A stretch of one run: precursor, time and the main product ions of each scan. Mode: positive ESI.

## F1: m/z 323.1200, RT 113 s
```
83.0495 -- 22
116.0630 -- 17
135.0806 -- 21
147.0815 -- 19
161.0956 -- 17
218.0827 -- 20
232.0981 -- 17
235.1433 -- 17
259.0995 -- 21
261.1244 -- 20
277.1172 -- 57
279.1334 -- 27
305.0788 -- 17
305.1128 -- 100
305.1460 -- 18
306.0963 -- 23
306.1446 -- 33
307.1300 -- 75
```

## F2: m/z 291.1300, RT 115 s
```
86.0051 -- 3
91.9698 -- 3
104.9697 -- 2
126.8652 -- 2
136.0763 -- 3
145.0655 -- 5
179.0822 -- 5
192.1016 -- 3
197.0113 -- 2
206.9825 -- 3
241.1827 -- 3
255.1121 -- 6
256.0962 -- 4
267.8833 -- 15
273.1236 -- 21
273.1623 -- 3
274.1447 -- 3
291.1344 -- 100
```

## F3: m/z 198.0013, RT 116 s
```
97.0077 -- 10
100.0759 -- 3
106.9920 -- 38
125.0026 -- 78
156.9747 -- 8
158.0031 -- 44
166.0864 -- 8
174.9851 -- 100
175.9847 -- 6
176.0135 -- 25
179.9905 -- 5
198.0009 -- 36
```

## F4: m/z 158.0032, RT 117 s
```
78.9972 -- 10
97.0077 -- 42
106.9920 -- 47
125.0025 -- 100
128.9507 -- 12
135.9454 -- 6
146.9613 -- 8
153.9559 -- 4
```

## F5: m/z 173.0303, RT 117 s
```
99.0033 -- 10
122.0193 -- 55
132.0036 -- 20
148.9772 -- 3
150.0143 -- 100
151.0182 -- 4
```

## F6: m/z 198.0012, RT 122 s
```
78.9972 -- 3
97.0077 -- 13
100.0758 -- 3
106.9920 -- 42
125.0026 -- 83
156.9745 -- 8
158.0030 -- 45
166.0864 -- 20
174.9850 -- 100
175.9848 -- 6
176.0133 -- 25
179.9905 -- 4
198.0009 -- 34
```

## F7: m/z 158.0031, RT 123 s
```
78.9972 -- 9
97.0076 -- 41
106.9919 -- 47
125.0025 -- 100
128.9506 -- 12
135.9453 -- 6
146.9612 -- 8
153.9558 -- 4
```

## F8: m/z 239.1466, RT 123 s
```
84.9597 -- 5
89.0598 -- 100
90.0630 -- 5
103.0392 -- 4
109.0652 -- 5
124.0755 -- 5
125.0598 -- 5
133.0855 -- 37
158.1544 -- 5
163.0753 -- 5
180.1001 -- 5
194.0806 -- 5
194.1180 -- 5
195.0880 -- 5
216.9656 -- 13
221.1286 -- 13
222.0757 -- 6
222.1122 -- 7
```

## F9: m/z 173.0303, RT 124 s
```
99.0033 -- 10
122.0193 -- 61
132.0037 -- 22
148.9772 -- 3
150.0143 -- 100
151.0178 -- 5
```

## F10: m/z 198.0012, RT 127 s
```
78.9972 -- 3
97.0076 -- 12
100.0757 -- 3
106.9920 -- 41
125.0025 -- 84
156.9747 -- 6
158.0029 -- 45
174.9850 -- 100
175.9844 -- 6
176.0134 -- 26
179.9902 -- 5
198.0008 -- 35
```

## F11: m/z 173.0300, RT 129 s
```
99.0033 -- 11
122.0193 -- 60
132.0036 -- 22
150.0143 -- 100
151.0182 -- 4
```

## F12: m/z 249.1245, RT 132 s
```
147.0801 -- 3
184.9691 -- 13
185.9270 -- 4
186.0420 -- 2
193.1228 -- 3
203.9382 -- 20
204.1035 -- 3
204.1223 -- 3
205.0977 -- 11
207.9852 -- 3
208.9553 -- 21
226.9232 -- 9
226.9529 -- 32
231.1135 -- 20
231.1490 -- 9
232.0965 -- 11
232.1342 -- 3
249.1235 -- 100
```

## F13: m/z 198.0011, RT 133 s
```
78.9972 -- 4
97.0077 -- 14
100.0757 -- 4
106.9920 -- 46
125.0025 -- 92
156.9747 -- 7
158.0029 -- 53
174.9849 -- 100
175.9844 -- 6
176.0133 -- 31
179.9898 -- 3
198.0009 -- 35
```

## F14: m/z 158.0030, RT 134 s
```
78.9972 -- 9
97.0076 -- 40
106.9920 -- 45
125.0025 -- 100
128.9507 -- 12
135.9453 -- 6
146.9613 -- 9
153.9559 -- 4
```

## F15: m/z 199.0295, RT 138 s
```
88.9685 -- 10
97.0076 -- 16
100.0758 -- 4
106.9920 -- 50
107.9504 -- 7
114.9713 -- 6
125.0025 -- 100
125.9610 -- 7
128.9507 -- 62
135.9453 -- 22
146.9613 -- 38
153.9559 -- 13
158.0029 -- 48
158.9610 -- 20
175.9845 -- 5
176.0133 -- 27
176.9815 -- 45
194.9911 -- 10
```

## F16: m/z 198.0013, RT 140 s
```
78.9974 -- 4
97.0076 -- 13
100.0758 -- 4
106.9920 -- 47
125.0026 -- 100
156.9746 -- 7
158.0030 -- 52
174.9850 -- 95
175.9846 -- 7
176.0134 -- 31
179.9903 -- 4
198.0009 -- 33
```

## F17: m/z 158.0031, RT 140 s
```
78.9972 -- 10
97.0076 -- 40
106.9919 -- 44
125.0025 -- 100
128.9507 -- 12
135.9453 -- 6
146.9613 -- 8
153.9559 -- 4
```

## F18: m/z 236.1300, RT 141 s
```
84.9596 -- 11
149.0594 -- 7
169.9322 -- 11
177.0541 -- 24
183.9123 -- 20
184.9686 -- 9
200.1071 -- 17
201.9225 -- 17
203.9389 -- 14
212.9459 -- 7
212.9639 -- 29
213.9226 -- 75
218.1171 -- 22
219.1134 -- 19
219.1488 -- 12
230.9565 -- 10
231.9326 -- 9
236.1278 -- 100
```

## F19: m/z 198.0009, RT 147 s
```
78.9973 -- 4
97.0076 -- 14
100.0758 -- 5
106.9920 -- 48
125.0025 -- 100
156.9749 -- 6
158.0030 -- 51
174.9850 -- 94
175.9848 -- 6
176.0133 -- 34
179.9900 -- 4
198.0008 -- 32
```

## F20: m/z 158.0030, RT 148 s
```
78.9972 -- 10
97.0076 -- 42
106.9919 -- 46
125.0025 -- 100
128.9507 -- 13
135.9453 -- 6
146.9613 -- 8
153.9559 -- 4
```

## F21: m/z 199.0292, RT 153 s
```
78.9972 -- 5
88.9685 -- 11
97.0077 -- 17
106.9920 -- 47
107.9505 -- 6
114.9717 -- 7
125.0026 -- 100
125.9610 -- 6
128.9507 -- 58
135.9454 -- 20
146.9613 -- 38
153.9559 -- 13
158.0030 -- 48
158.9611 -- 18
175.9844 -- 5
176.0134 -- 26
176.9818 -- 39
194.9913 -- 7
```

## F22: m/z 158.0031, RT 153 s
```
78.9972 -- 10
97.0076 -- 41
106.9919 -- 45
125.0025 -- 100
128.9506 -- 12
135.9453 -- 6
146.9612 -- 8
153.9559 -- 4
```

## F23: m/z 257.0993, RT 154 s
```
166.0867 -- 7
234.9515 -- 100
252.9625 -- 6
257.0997 -- 97
```

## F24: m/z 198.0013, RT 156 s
```
78.9972 -- 3
97.0077 -- 13
100.0759 -- 4
106.9920 -- 46
125.0026 -- 100
156.9750 -- 6
158.0030 -- 56
174.9850 -- 78
175.9847 -- 5
176.0134 -- 34
198.0010 -- 26
```

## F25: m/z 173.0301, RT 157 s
```
99.0033 -- 10
122.0192 -- 60
128.0707 -- 7
132.0036 -- 20
132.0656 -- 5
150.0143 -- 100
151.0187 -- 3
```

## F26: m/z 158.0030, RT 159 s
```
78.9972 -- 9
97.0076 -- 39
106.9920 -- 44
125.0025 -- 100
128.9507 -- 12
135.9453 -- 6
146.9613 -- 8
153.9559 -- 4
```

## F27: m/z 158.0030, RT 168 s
```
78.9972 -- 9
97.0076 -- 41
106.9919 -- 45
125.0025 -- 100
128.9507 -- 12
135.9453 -- 6
146.9613 -- 8
153.9559 -- 4
```

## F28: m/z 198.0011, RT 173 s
```
78.9973 -- 4
97.0077 -- 13
100.0759 -- 4
106.9920 -- 47
125.0026 -- 100
156.9752 -- 5
158.0030 -- 55
174.9851 -- 60
175.9840 -- 3
176.0134 -- 30
179.9906 -- 3
198.0009 -- 21
```

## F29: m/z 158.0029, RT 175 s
```
78.9972 -- 10
97.0076 -- 42
106.9919 -- 47
125.0025 -- 100
128.9507 -- 11
135.9453 -- 6
146.9613 -- 8
153.9559 -- 4
```

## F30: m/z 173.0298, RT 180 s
```
99.0033 -- 11
111.0807 -- 3
122.0192 -- 60
128.1068 -- 4
132.0035 -- 21
139.0753 -- 5
146.0601 -- 3
150.0142 -- 100
151.0179 -- 4
156.1021 -- 6
```

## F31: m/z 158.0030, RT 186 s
```
78.9972 -- 8
97.0076 -- 39
106.9919 -- 43
125.0025 -- 100
128.9506 -- 12
135.9453 -- 6
146.9612 -- 8
153.9558 -- 4
```

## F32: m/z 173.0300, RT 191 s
```
99.0033 -- 11
100.1119 -- 4
122.0192 -- 63
132.0036 -- 21
150.0143 -- 100
151.0182 -- 4
```

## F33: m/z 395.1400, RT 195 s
```
181.1010 -- 19
201.0913 -- 16
215.1067 -- 36
227.1074 -- 19
243.1015 -- 29
269.1184 -- 32
287.1278 -- 19
313.1083 -- 19
331.1198 -- 51
332.1144 -- 45
351.1546 -- 19
359.1152 -- 34
360.1085 -- 59
361.1320 -- 42
377.1286 -- 66
378.1145 -- 100
378.1653 -- 58
379.1476 -- 18
```

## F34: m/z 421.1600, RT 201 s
```
97.0650 -- 8
109.0647 -- 8
147.0802 -- 11
175.1134 -- 8
199.1113 -- 8
227.1073 -- 8
229.0860 -- 10
339.1228 -- 9
340.1175 -- 10
341.1400 -- 9
358.1291 -- 8
376.1425 -- 8
378.1261 -- 8
389.1336 -- 9
391.1106 -- 8
403.1483 -- 29
404.1339 -- 39
421.1538 -- 100
```

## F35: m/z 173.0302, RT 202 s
```
99.0034 -- 11
122.0193 -- 59
132.0036 -- 22
146.0601 -- 7
150.0143 -- 100
151.0176 -- 5
```

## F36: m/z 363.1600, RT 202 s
```
95.0493 -- 1
109.0650 -- 1
149.0233 -- 2
171.1160 -- 1
183.1171 -- 1
199.1118 -- 1
239.1077 -- 1
299.1264 -- 1
303.1334 -- 1
305.1563 -- 22
306.1595 -- 4
318.1365 -- 1
319.1289 -- 1
345.1047 -- 3
345.1425 -- 2
346.1313 -- 5
347.1245 -- 1
363.1624 -- 100
```

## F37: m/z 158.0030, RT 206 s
```
78.9972 -- 9
97.0076 -- 41
106.9919 -- 45
125.0025 -- 100
128.9507 -- 12
135.9453 -- 6
146.9613 -- 8
153.9559 -- 4
```

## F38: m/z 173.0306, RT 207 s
```
99.0033 -- 11
122.0193 -- 61
132.0035 -- 24
150.0143 -- 100
151.0178 -- 5
```

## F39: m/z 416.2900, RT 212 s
```
89.0598 -- 100
133.0860 -- 93
134.0896 -- 9
177.1127 -- 34
289.1078 -- 9
307.1180 -- 10
317.1019 -- 14
317.1375 -- 11
335.1127 -- 17
345.1329 -- 9
353.1251 -- 12
363.1045 -- 18
363.1447 -- 13
371.2290 -- 48
372.2307 -- 16
381.1172 -- 23
381.1567 -- 8
416.2874 -- 8
```

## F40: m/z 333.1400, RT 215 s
```
95.0496 -- 9
97.0652 -- 8
145.1011 -- 7
171.1166 -- 7
175.0746 -- 8
176.1431 -- 9
213.0922 -- 7
223.1115 -- 7
227.1067 -- 9
243.1383 -- 6
299.1092 -- 6
315.1258 -- 18
315.1642 -- 7
316.1203 -- 9
316.1578 -- 11
316.1930 -- 7
317.1519 -- 6
333.1397 -- 100
```

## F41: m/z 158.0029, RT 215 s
```
78.9972 -- 9
97.0076 -- 41
106.9919 -- 46
125.0025 -- 100
128.9507 -- 12
135.9453 -- 6
146.9613 -- 8
153.9560 -- 4
```

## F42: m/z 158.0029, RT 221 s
```
78.9972 -- 9
97.0076 -- 41
106.9919 -- 44
125.0025 -- 100
128.9506 -- 12
135.9453 -- 6
146.9612 -- 8
153.9558 -- 4
```

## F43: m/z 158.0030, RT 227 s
```
78.9972 -- 9
97.0076 -- 41
106.9919 -- 45
125.0025 -- 100
128.9507 -- 12
135.9453 -- 6
146.9613 -- 8
153.9559 -- 4
```

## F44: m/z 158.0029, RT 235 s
```
78.9972 -- 10
97.0076 -- 42
106.9919 -- 45
125.0025 -- 100
128.9507 -- 11
135.9453 -- 6
146.9613 -- 8
153.9559 -- 4
```

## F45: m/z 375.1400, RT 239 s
```
95.0493 -- 7
109.0649 -- 8
123.0806 -- 16
185.0965 -- 9
205.0858 -- 7
235.0959 -- 7
259.0975 -- 7
277.1067 -- 8
295.1172 -- 19
305.1033 -- 8
313.1259 -- 8
323.1123 -- 19
335.1490 -- 9
340.1514 -- 8
341.1213 -- 18
357.1407 -- 15
358.1320 -- 18
375.1436 -- 100
```

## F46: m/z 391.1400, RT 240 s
```
149.0234 -- 100
150.0267 -- 10
167.0341 -- 10
373.1319 -- 4
374.1278 -- 3
391.1342 -- 21
```

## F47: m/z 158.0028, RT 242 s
```
78.9972 -- 9
97.0077 -- 42
106.9920 -- 44
125.0025 -- 100
128.9507 -- 11
135.9453 -- 5
146.9613 -- 8
153.9560 -- 4
```

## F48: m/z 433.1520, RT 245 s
```
95.0491 -- 7
97.0648 -- 7
109.0649 -- 7
153.0545 -- 8
155.0704 -- 9
173.0970 -- 9
231.1017 -- 7
317.1021 -- 8
327.1230 -- 8
335.1126 -- 8
353.1221 -- 8
363.1461 -- 8
388.1442 -- 10
393.1163 -- 7
399.1272 -- 7
415.0929 -- 8
415.1424 -- 10
433.1466 -- 100
```

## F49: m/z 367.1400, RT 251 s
```
171.1169 -- 43
173.0962 -- 48
213.1277 -- 44
215.1071 -- 38
229.1225 -- 44
257.1175 -- 48
259.1337 -- 60
285.1120 -- 46
287.1276 -- 66
303.1230 -- 60
305.1372 -- 52
321.1349 -- 42
331.1176 -- 64
333.1335 -- 51
349.1311 -- 100
350.1228 -- 63
350.1614 -- 41
351.1455 -- 74
```

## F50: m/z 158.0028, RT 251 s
```
78.9972 -- 9
97.0076 -- 41
106.9920 -- 45
125.0025 -- 100
125.9609 -- 3
128.9507 -- 11
135.9454 -- 5
146.9613 -- 7
153.9560 -- 4
```

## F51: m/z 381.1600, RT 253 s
```
173.0964 -- 46
213.0911 -- 46
243.1015 -- 51
257.1168 -- 47
271.0968 -- 45
299.1280 -- 58
301.1437 -- 61
317.1028 -- 46
317.1391 -- 71
318.1371 -- 63
335.1502 -- 45
345.1349 -- 57
346.1310 -- 51
347.1128 -- 66
347.1507 -- 55
363.1459 -- 99
364.1413 -- 100
365.1612 -- 47
```

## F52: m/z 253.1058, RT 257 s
```
84.9599 -- 2
107.0857 -- 2
111.0440 -- 2
119.0855 -- 3
121.1014 -- 3
147.0807 -- 2
161.0965 -- 5
163.1117 -- 4
175.1130 -- 4
189.0916 -- 2
190.0865 -- 5
193.1227 -- 4
207.1016 -- 2
208.0975 -- 2
225.9690 -- 5
235.0964 -- 2
236.1297 -- 4
253.1049 -- 100
```

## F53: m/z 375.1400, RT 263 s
```
95.0494 -- 5
97.0651 -- 5
119.0855 -- 5
123.0805 -- 10
151.0753 -- 5
161.0964 -- 6
183.1167 -- 5
249.1124 -- 5
277.1064 -- 13
281.1017 -- 6
295.1176 -- 12
323.1140 -- 10
335.1454 -- 10
341.1243 -- 10
343.1235 -- 4
357.1328 -- 6
357.1726 -- 5
375.1429 -- 100
```

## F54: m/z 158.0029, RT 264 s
```
78.9973 -- 9
97.0077 -- 40
106.9920 -- 45
125.0026 -- 100
128.9508 -- 10
135.9454 -- 6
146.9614 -- 8
153.9560 -- 4
```

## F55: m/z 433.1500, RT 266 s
```
83.0493 -- 44
109.0651 -- 49
123.0805 -- 52
133.1011 -- 50
167.0701 -- 53
173.0956 -- 67
201.0906 -- 45
317.1028 -- 45
317.1365 -- 45
353.1258 -- 48
369.1744 -- 50
380.1429 -- 44
387.1447 -- 48
393.1541 -- 52
415.1803 -- 58
416.1335 -- 50
416.1787 -- 100
416.2421 -- 59
```

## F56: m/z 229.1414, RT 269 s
```
105.0699 -- 1
109.0649 -- 1
109.1013 -- 1
133.1017 -- 1
148.0873 -- 1
169.0856 -- 1
183.1157 -- 1
184.0759 -- 1
188.0475 -- 1
229.1412 -- 100
```

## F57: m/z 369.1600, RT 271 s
```
109.0649 -- 48
124.0871 -- 83
217.1230 -- 46
243.1381 -- 50
271.1323 -- 65
287.1281 -- 53
289.1067 -- 51
289.1433 -- 73
305.1383 -- 63
307.1165 -- 60
307.1529 -- 48
317.1382 -- 88
335.1119 -- 100
335.1498 -- 84
351.1461 -- 66
352.1415 -- 53
353.1205 -- 79
353.1626 -- 71
```

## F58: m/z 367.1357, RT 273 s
```
173.0967 -- 25
229.1228 -- 28
243.1381 -- 24
257.1169 -- 29
259.1329 -- 28
261.1129 -- 28
275.1281 -- 29
287.1275 -- 37
303.1231 -- 38
315.1229 -- 28
321.1333 -- 30
331.1169 -- 37
333.1325 -- 41
349.1294 -- 52
350.1235 -- 34
350.1633 -- 35
351.1429 -- 45
367.1370 -- 100
```

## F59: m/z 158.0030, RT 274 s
```
78.9973 -- 9
97.0077 -- 41
106.9921 -- 44
125.0026 -- 100
128.9508 -- 10
135.9454 -- 6
146.9614 -- 7
153.9560 -- 4
```

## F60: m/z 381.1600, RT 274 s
```
161.0964 -- 55
229.1233 -- 70
255.1371 -- 55
257.1176 -- 57
275.1290 -- 57
299.1286 -- 77
301.1428 -- 74
303.1231 -- 48
317.1399 -- 92
319.1551 -- 52
329.1382 -- 60
345.1339 -- 51
347.1126 -- 57
347.1490 -- 66
363.1462 -- 100
364.1406 -- 98
365.1234 -- 66
365.1623 -- 61
```

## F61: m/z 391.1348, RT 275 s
```
149.0235 -- 100
150.0268 -- 11
167.0339 -- 8
373.1298 -- 4
373.1660 -- 4
391.1361 -- 20
```

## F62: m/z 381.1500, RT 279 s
```
157.1015 -- 32
187.1119 -- 28
229.1229 -- 31
271.1335 -- 32
273.1486 -- 29
299.1279 -- 35
301.1432 -- 41
317.1384 -- 48
318.1400 -- 30
319.1549 -- 31
335.1495 -- 31
336.1463 -- 29
345.1342 -- 46
347.1496 -- 49
363.1450 -- 44
364.1420 -- 39
365.1610 -- 34
381.1484 -- 100
```

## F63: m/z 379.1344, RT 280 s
```
197.1332 -- 15
227.1062 -- 17
241.1228 -- 20
269.1171 -- 18
283.1326 -- 16
287.1291 -- 17
299.1274 -- 15
301.1436 -- 17
315.1223 -- 23
315.1586 -- 18
317.1389 -- 18
333.1347 -- 23
345.1328 -- 15
361.1270 -- 31
361.1669 -- 18
362.1236 -- 30
362.1645 -- 27
379.1372 -- 100
```

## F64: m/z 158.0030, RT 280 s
```
78.9973 -- 9
97.0077 -- 42
106.9920 -- 46
125.0026 -- 100
128.9508 -- 11
135.9454 -- 5
146.9615 -- 7
153.9562 -- 4
```

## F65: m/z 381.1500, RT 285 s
```
173.0961 -- 34
215.1071 -- 30
229.1225 -- 33
271.1322 -- 35
283.1322 -- 31
299.1275 -- 45
301.1427 -- 39
317.1389 -- 49
319.1534 -- 37
329.1385 -- 49
345.1342 -- 41
347.1113 -- 36
347.1500 -- 56
363.1426 -- 50
364.1371 -- 38
365.1219 -- 38
365.1603 -- 48
381.1485 -- 100
```

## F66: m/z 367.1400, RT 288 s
```
133.1013 -- 53
157.1013 -- 57
215.1071 -- 61
229.1218 -- 50
243.1384 -- 50
245.1179 -- 45
257.1178 -- 57
287.1281 -- 51
303.1233 -- 57
305.1381 -- 62
315.1218 -- 45
331.1177 -- 47
333.1330 -- 99
349.1288 -- 53
349.1660 -- 46
350.1256 -- 51
350.1601 -- 71
351.1416 -- 100
```

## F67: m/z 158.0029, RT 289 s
```
78.9972 -- 9
95.0856 -- 13
97.0077 -- 42
106.9920 -- 44
125.0026 -- 100
128.9508 -- 11
135.9454 -- 6
146.9614 -- 8
153.9559 -- 4
```

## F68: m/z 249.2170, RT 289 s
```
81.0699 -- 3
95.0856 -- 35
123.0804 -- 18
126.0915 -- 3
138.0549 -- 93
140.1071 -- 21
141.0907 -- 6
161.0962 -- 8
172.1332 -- 100
173.1372 -- 16
184.9690 -- 6
185.1649 -- 22
188.1069 -- 6
203.9379 -- 9
206.1176 -- 36
208.9439 -- 8
226.9546 -- 11
232.1333 -- 5
```

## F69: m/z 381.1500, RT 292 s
```
201.0913 -- 31
229.1224 -- 41
257.1161 -- 39
271.1318 -- 31
275.1279 -- 30
299.1274 -- 39
301.1429 -- 49
317.1380 -- 51
319.1524 -- 37
329.1374 -- 31
335.1494 -- 31
345.1336 -- 31
347.1118 -- 30
347.1493 -- 66
363.1408 -- 45
364.1414 -- 39
365.1633 -- 47
381.1497 -- 100
```

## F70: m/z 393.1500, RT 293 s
```
199.1118 -- 11
211.1129 -- 11
215.1069 -- 11
227.1073 -- 10
241.1225 -- 13
262.0749 -- 12
269.1174 -- 12
283.1324 -- 15
301.1429 -- 13
313.1417 -- 14
329.1386 -- 17
347.1499 -- 15
357.1338 -- 13
359.1498 -- 13
375.1442 -- 17
376.1785 -- 12
377.1623 -- 11
393.1499 -- 100
```

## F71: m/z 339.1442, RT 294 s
```
130.0863 -- 32
187.1118 -- 31
191.1062 -- 25
215.1067 -- 35
229.1226 -- 33
257.1171 -- 34
259.1335 -- 28
275.1274 -- 41
277.1429 -- 25
293.1398 -- 25
294.1345 -- 25
295.1641 -- 25
305.1378 -- 44
321.1338 -- 42
322.1297 -- 25
323.1120 -- 26
323.1491 -- 30
339.1414 -- 100
```

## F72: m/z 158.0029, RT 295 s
```
78.9972 -- 9
97.0076 -- 41
106.9920 -- 45
125.0025 -- 100
128.9507 -- 11
135.9453 -- 6
146.9612 -- 7
153.9559 -- 4
```

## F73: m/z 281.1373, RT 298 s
```
99.0441 -- 14
107.0858 -- 7
115.0750 -- 23
121.0645 -- 7
133.1012 -- 15
145.1012 -- 15
161.0963 -- 13
173.1171 -- 13
175.1117 -- 12
199.1109 -- 13
217.1228 -- 20
234.9525 -- 16
235.1333 -- 12
245.1175 -- 7
249.9728 -- 19
263.1274 -- 19
264.1241 -- 14
281.1360 -- 100
```

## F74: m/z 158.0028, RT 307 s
```
78.9972 -- 9
97.0076 -- 41
106.9920 -- 45
125.0025 -- 100
125.9609 -- 3
128.9507 -- 11
135.9453 -- 5
146.9613 -- 7
153.9560 -- 4
```

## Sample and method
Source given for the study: environmental samples
Instrument: Q Exactive
Preparation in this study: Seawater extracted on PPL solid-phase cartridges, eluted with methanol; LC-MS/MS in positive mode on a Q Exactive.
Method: positive mode
Material: seawater dissolved organic matter
Extract: PPL solid-phase extraction
Title: Marine DOM Hawaii K-Bay Survey
